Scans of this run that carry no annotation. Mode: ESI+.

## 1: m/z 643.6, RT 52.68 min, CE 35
209.3|0.02; 293.2|0.05; 297.3|0.03; 313.5|0.02; 315.1|0.03; 335.5|0.07; 388.3|0.02; 414.1|0.03; 431.0|0.17; 432.2|0.04; 443.4|0.03; 466.5|0.03; 478.1|0.21; 479.3|0.02; 486.0|0.05; 520.5|0.03; 521.4|0.03; 533.6|0.02; 543.4|0.02; 551.3|0.04; 580.5|0.03; 581.4|0.02; 582.7|0.02; 597.7|0.02; 601.2|0.02; 611.0|0.04; 625.2|1.00; 626.1|0.16; 627.4|0.02

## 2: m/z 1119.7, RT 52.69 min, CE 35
577.3|0.30; 617.3|0.52; 781.9|0.47; 877.3|0.14; 880.6|0.16; 887.6|0.38; 900.5|0.19; 909.4|0.23; 912.6|0.17; 916.8|0.25; 948.5|0.35; 957.6|0.52; 960.7|0.31; 964.6|0.16; 980.4|0.40; 985.5|0.23; 995.6|0.33; 1008.6|0.90; 1009.9|0.79; 1017.4|0.30; 1024.8|0.11; 1034.5|0.37; 1060.0|0.20; 1061.8|0.75; 1073.8|0.38; 1075.9|0.86; 1083.4|0.41; 1087.8|0.40; 1090.2|1.00; 1092.7|0.93

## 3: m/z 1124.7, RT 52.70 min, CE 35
864.5|0.02; 949.7|0.02; 995.6|0.09; 1038.7|0.05; 1066.0|0.22; 1066.6|1.00; 1096.8|0.04; 1106.6|0.30

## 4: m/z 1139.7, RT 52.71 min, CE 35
1010.5|0.04; 1053.6|0.03; 1081.5|1.00; 1111.6|0.03; 1121.6|0.38

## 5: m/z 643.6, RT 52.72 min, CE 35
196.2|0.09; 245.1|0.06; 302.7|0.04; 313.3|0.05; 328.4|0.07; 337.0|0.04; 365.1|0.12; 381.3|0.04; 391.5|0.08; 392.8|0.08; 429.4|0.06; 430.2|0.19; 431.2|0.11; 432.1|0.09; 437.9|0.10; 449.3|0.12; 457.5|0.04; 465.4|0.10; 478.3|0.12; 479.2|0.06; 488.3|0.05; 494.9|0.06; 517.3|0.05; 520.1|0.08; 521.4|0.04; 533.7|0.04; 559.1|0.10; 575.2|0.04; 580.4|0.14; 583.5|0.09; 597.8|0.18; 614.2|0.04; 615.3|0.05; 623.0|0.05; 625.3|1.00; 626.3|0.22

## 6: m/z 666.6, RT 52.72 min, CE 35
207.1|0.17; 241.6|0.06; 336.1|0.05; 337.1|0.07; 339.3|0.05; 340.5|0.04; 355.4|0.20; 359.9|0.07; 387.2|0.07; 390.9|0.11; 397.1|0.05; 409.3|0.05; 411.6|0.07; 412.3|0.18; 414.3|0.09; 455.2|0.30; 499.7|0.05; 500.5|0.15; 501.6|1.00; 502.3|0.13; 505.3|0.06; 530.4|0.13; 537.3|0.08; 539.3|0.07; 566.7|0.04; 572.0|0.19; 572.8|0.09; 580.5|0.05; 596.5|0.11; 609.2|0.07; 631.2|0.12; 638.2|0.18; 649.2|0.30; 657.1|0.07; 657.9|0.36; 666.4|0.23

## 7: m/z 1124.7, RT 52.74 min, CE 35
864.4|0.02; 995.6|0.09; 1038.4|0.05; 1065.8|0.21; 1066.6|1.00; 1096.5|0.04; 1105.8|0.03; 1106.6|0.25

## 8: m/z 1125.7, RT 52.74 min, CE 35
865.4|0.02; 995.9|0.03; 996.7|0.07; 1039.6|0.06; 1065.7|0.02; 1067.1|0.50; 1067.7|1.00; 1097.8|0.04; 1107.6|0.39

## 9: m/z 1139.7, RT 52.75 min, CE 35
1010.6|0.04; 1053.5|0.03; 1081.6|1.00; 1111.6|0.03; 1121.6|0.39

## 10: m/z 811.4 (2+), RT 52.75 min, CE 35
308.2|0.03; 538.1|0.02; 665.8|0.05; 666.5|0.12; 680.1|0.60; 681.0|0.11; 722.6|0.15; 723.5|0.04; 727.7|0.04; 728.3|0.02; 736.6|1.00; 737.4|0.22; 788.1|0.17; 788.9|0.06; 792.7|0.02; 793.6|0.07; 794.4|0.02; 801.6|0.04; 994.5|0.04; 995.5|0.03; 1065.5|0.07; 1066.4|0.07; 1164.5|0.13; 1165.5|0.15; 1166.6|0.04; 1221.5|0.05; 1222.6|0.08; 1223.6|0.02

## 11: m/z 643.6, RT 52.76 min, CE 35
255.4|0.05; 283.3|0.04; 311.4|0.02; 317.5|0.02; 325.3|0.03; 336.1|0.03; 338.3|0.02; 398.1|0.02; 401.2|0.03; 403.7|0.06; 413.6|0.04; 414.4|0.02; 415.7|0.03; 430.0|0.11; 431.2|0.28; 437.2|0.07; 446.1|0.03; 450.1|0.10; 451.3|0.06; 463.4|0.02; 478.2|0.12; 479.5|0.03; 499.3|0.02; 515.0|0.05; 520.4|0.05; 545.5|0.05; 579.6|0.10; 585.3|0.02; 591.8|0.03; 594.2|0.03; 603.6|0.04; 607.4|0.04; 615.2|0.03; 625.2|1.00; 634.9|0.02

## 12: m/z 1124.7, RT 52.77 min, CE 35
995.7|0.07; 1038.7|0.04; 1065.8|0.23; 1066.7|1.00; 1096.7|0.04; 1106.6|0.30

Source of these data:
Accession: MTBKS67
